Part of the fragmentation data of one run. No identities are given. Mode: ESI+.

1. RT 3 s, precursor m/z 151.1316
mz,intensity
104.011,14
107.072,6
110.972,6
111.012,14
120.079,10
121.084,8
128.022,5
131.995,9
134.096,47
134.938,9
135.104,100
135.896,4
136.104,19
136.852,6
146.027,7
151.129,43

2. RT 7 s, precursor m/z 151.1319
mz,intensity
94.062,3
94.083,3
95.078,3
105.071,3
106.062,3
109.018,2
110.976,2
120.081,5
120.897,2
123.014,3
124.025,2
128.985,2
134.096,18
134.866,2
134.942,3
135.103,100
135.148,2
135.950,2
136.107,9
149.123,2
151.130,25

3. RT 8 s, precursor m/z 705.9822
mz,intensity
322.808,11
354.006,12
367.871,8
377.406,13
393.309,10
413.975,10
433.930,8
442.144,9
479.466,10
531.849,9
567.971,9
574.931,9
598.921,10
602.010,11
607.465,9
622.026,10
644.007,100
645.010,19
647.016,12
648.495,9
685.852,11
705.980,17

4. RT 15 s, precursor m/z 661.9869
mz,intensity
178.975,4
201.247,5
338.971,5
350.130,4
350.849,7
353.303,5
411.816,4
415.933,6
461.992,4
475.257,6
511.833,5
520.010,4
579.809,5
580.964,4
614.776,4
622.031,11
638.916,6
641.006,5
653.746,5
659.876,5
659.980,100
661.980,11

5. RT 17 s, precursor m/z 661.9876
mz,intensity
164.026,12
170.081,12
250.965,13
251.934,12
264.983,12
298.906,10
345.099,11
364.975,11
365.097,20
370.965,13
378.911,12
380.901,11
391.819,15
455.811,13
538.012,11
571.648,12
571.872,11
622.022,12
650.153,12
659.983,100
660.055,11
661.988,17

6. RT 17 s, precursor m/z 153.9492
mz,intensity
106.948,7
107.034,12
107.051,7
107.963,4
110.035,16
112.008,8
123.067,4
126.074,4
128.045,7
134.061,6
135.031,39
136.031,13
136.063,6
136.089,7
136.112,5
137.047,6
137.078,6
137.117,10
152.055,100
152.101,6

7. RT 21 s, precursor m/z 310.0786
mz,intensity
113.036,11
128.989,11
131.004,49
149.012,34
150.982,28
159.026,21
161.892,11
163.046,14
168.993,34
169.995,11
174.038,100
175.040,16
187.003,39
193.004,11
195.955,15
205.010,28
210.984,23
212.933,11
239.035,14
250.971,15
263.946,14
271.010,17

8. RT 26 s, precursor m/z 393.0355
mz,intensity
138.970,20
149.136,8
153.042,9
156.980,77
158.979,8
174.990,59
183.994,7
193.002,26
194.009,8
207.075,8
233.127,8
245.043,7
247.023,7
249.048,7
274.079,7
275.006,100
276.013,24
278.000,9
293.017,34
294.034,7
341.073,8
360.007,8

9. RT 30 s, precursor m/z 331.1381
mz,intensity
110.980,14
125.059,12
131.002,23
149.007,11
156.028,11
176.032,12
177.007,59
177.062,100
178.064,19
183.007,15
189.033,13
193.995,11
209.022,12
211.039,11
229.050,12
231.000,12
247.058,17
273.091,11
287.025,12
297.276,14
329.064,12
329.235,12

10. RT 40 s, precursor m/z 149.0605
mz,intensity
91.056,5
103.053,8
104.056,5
108.081,5
110.007,4
118.964,3
120.081,13
123.102,4
124.013,4
128.017,4
129.034,4
130.008,4
131.070,3
132.000,3
133.090,3
134.096,48
135.104,100
136.073,5
136.108,4
147.029,4
147.060,5

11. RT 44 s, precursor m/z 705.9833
mz,intensity
314.057,11
360.004,12
365.131,11
367.069,13
376.022,11
380.012,12
394.292,12
407.473,11
413.926,15
419.508,13
445.103,16
467.914,14
482.958,11
529.959,11
551.912,17
558.924,13
564.915,13
622.016,26
623.809,12
644.005,100
645.030,16
705.984,40

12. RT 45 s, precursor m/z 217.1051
mz,intensity
119.897,14
119.986,9
127.079,9
131.002,25
131.084,8
140.956,10
150.012,11
154.068,14
157.007,14
161.955,14
169.044,11
174.151,9
174.988,12
177.008,14
186.942,11
195.957,10
198.187,8
199.000,11
203.049,16
210.054,10
215.120,8
217.103,100

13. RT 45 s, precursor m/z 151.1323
mz,intensity
107.045,3
110.008,6
116.997,8
118.063,9
119.066,7
120.079,15
121.088,7
128.980,8
132.007,9
134.097,42
135.105,100
136.107,13
148.109,5
149.111,5
151.130,27

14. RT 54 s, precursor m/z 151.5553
mz,intensity
91.052,7
93.064,6
106.005,5
107.069,6
110.014,5
110.980,5
112.955,7
118.960,5
120.079,15
121.088,7
123.007,3
125.104,5
130.017,7
132.003,12
134.094,40
134.940,8
134.974,4
135.105,100
135.176,4
135.938,6
136.108,14
141.993,4

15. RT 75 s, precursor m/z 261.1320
mz,intensity
119.049,10
130.998,12
162.909,8
167.084,10
168.980,10
176.074,11
193.018,9
195.070,10
211.953,18
213.085,17
213.111,16
217.057,12
219.108,9
221.178,13
223.053,14
230.134,9
239.041,15
241.005,14
243.145,10
249.045,13
259.085,12
261.130,100

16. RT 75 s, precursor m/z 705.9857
mz,intensity
115.040,12
261.084,12
349.014,15
393.965,12
406.177,12
465.099,13
477.994,13
491.414,14
503.523,12
507.981,11
539.994,12
583.499,12
602.016,20
602.057,11
611.661,15
616.030,13
622.015,12
622.066,16
644.010,100
645.004,26
685.977,13
687.004,13

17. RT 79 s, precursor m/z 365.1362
mz,intensity
144.980,13
159.001,13
173.947,12
193.995,26
196.998,14
197.129,19
204.029,12
207.910,14
212.010,14
218.037,12
229.938,14
287.099,12
291.938,15
291.969,17
293.089,19
294.064,12
309.041,15
322.000,12
336.389,13
337.064,13
359.253,13
365.134,100

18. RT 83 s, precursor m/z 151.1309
mz,intensity
95.074,7
105.999,5
107.076,9
108.989,9
110.972,6
118.925,5
120.081,14
122.025,7
128.019,10
130.036,4
132.002,8
134.095,22
135.103,100
136.106,15
137.103,4
141.988,7
146.089,5
148.109,5
151.129,17

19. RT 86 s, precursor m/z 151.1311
mz,intensity
95.076,9
105.063,7
115.936,7
120.083,8
122.058,8
132.003,8
134.095,38
135.104,100
136.106,15
136.124,9
137.089,6
147.002,4

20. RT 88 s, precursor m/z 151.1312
mz,intensity
118.063,9
120.081,26
121.075,10
122.099,12
124.018,17
128.017,8
132.001,9
134.095,35
135.103,100
136.109,22
136.949,8
148.112,15
149.056,7
151.131,39

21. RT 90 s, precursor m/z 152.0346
mz,intensity
93.055,9
110.011,8
116.926,5
120.078,6
128.019,10
132.003,12
133.885,7
134.019,8
134.097,20
135.103,62
136.109,10
150.017,4
150.127,100

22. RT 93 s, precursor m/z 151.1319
mz,intensity
106.069,23
106.087,7
110.976,16
111.980,20
119.001,14
119.070,34
120.080,23
124.056,20
128.017,13
128.982,11
131.002,17
132.002,14
134.094,60
135.104,100
136.077,14
136.106,47
145.935,13
146.024,11
146.099,7
146.995,22
151.130,33

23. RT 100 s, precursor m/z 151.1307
mz,intensity
93.038,6
94.013,9
110.007,11
110.974,12
113.971,4
119.068,11
120.081,20
121.027,15
121.072,15
132.005,22
134.095,46
135.103,100
136.104,16
137.059,5
149.114,8
151.130,27

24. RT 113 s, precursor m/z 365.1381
mz,intensity
125.055,15
169.042,16
219.860,15
235.080,19
237.091,14
241.880,16
249.023,16
251.087,20
253.088,31
271.091,37
281.078,57
282.083,15
283.844,15
289.104,44
289.140,15
290.102,24
299.090,100
300.092,34
303.073,15
317.101,60
345.309,15
365.134,67

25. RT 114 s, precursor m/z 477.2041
mz,intensity
158.056,5
166.020,7
189.049,6
219.105,4
253.088,8
257.048,4
267.005,5
271.090,9
280.104,5
281.081,24
283.103,100
284.107,8
289.103,12
299.089,42
300.094,15
301.112,7
317.100,32
318.104,8
319.103,5
335.089,5
461.237,8
477.203,17

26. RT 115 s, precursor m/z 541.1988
mz,intensity
163.013,3
173.081,3
197.125,3
266.112,4
283.104,100
284.109,10
299.070,11
301.106,4
317.079,24
318.090,4
335.089,23
336.089,4
337.097,4
342.050,4
345.074,19
346.075,5
346.160,5
352.121,3
363.085,17
364.088,5
403.114,3
503.693,3

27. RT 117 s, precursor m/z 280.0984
mz,intensity
110.101,11
136.076,13
150.984,12
155.080,11
163.064,12
165.032,12
176.058,22
198.066,13
205.068,19
215.119,10
216.852,13
225.099,10
229.053,11
233.133,11
236.035,14
240.100,26
261.101,16
261.134,11
262.127,24
263.237,12
271.099,15
280.094,100

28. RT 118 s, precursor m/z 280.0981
mz,intensity
107.048,57
128.066,39
154.071,33
155.080,31
159.043,45
173.071,37
175.006,37
177.026,53
180.097,32
185.907,31
185.929,36
188.019,35
192.071,34
193.018,36
196.105,37
197.982,35
219.111,100
235.070,32
240.067,40
261.118,76
262.128,32
278.180,36

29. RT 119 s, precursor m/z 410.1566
mz,intensity
136.075,9
154.073,15
155.080,10
194.945,11
217.089,9
237.112,9
253.081,10
256.085,11
261.131,30
267.116,11
280.096,100
281.098,13
282.095,13
299.076,9
305.093,9
310.162,10
313.204,12
317.079,35
321.076,10
323.162,13
335.095,17
360.238,9

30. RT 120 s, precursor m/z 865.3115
mz,intensity
299.070,25
300.072,10
317.080,46
318.076,10
319.085,9
335.091,45
336.092,18
344.062,10
345.074,78
346.080,41
347.081,9
363.085,55
364.092,30
366.101,9
428.166,13
433.089,11
506.562,10
559.186,23
605.192,100
606.195,19
607.206,21
608.194,15

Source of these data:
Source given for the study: mixed oral bacterial isolates
Instrument: maXis
Material: biofilm extract
Dataset: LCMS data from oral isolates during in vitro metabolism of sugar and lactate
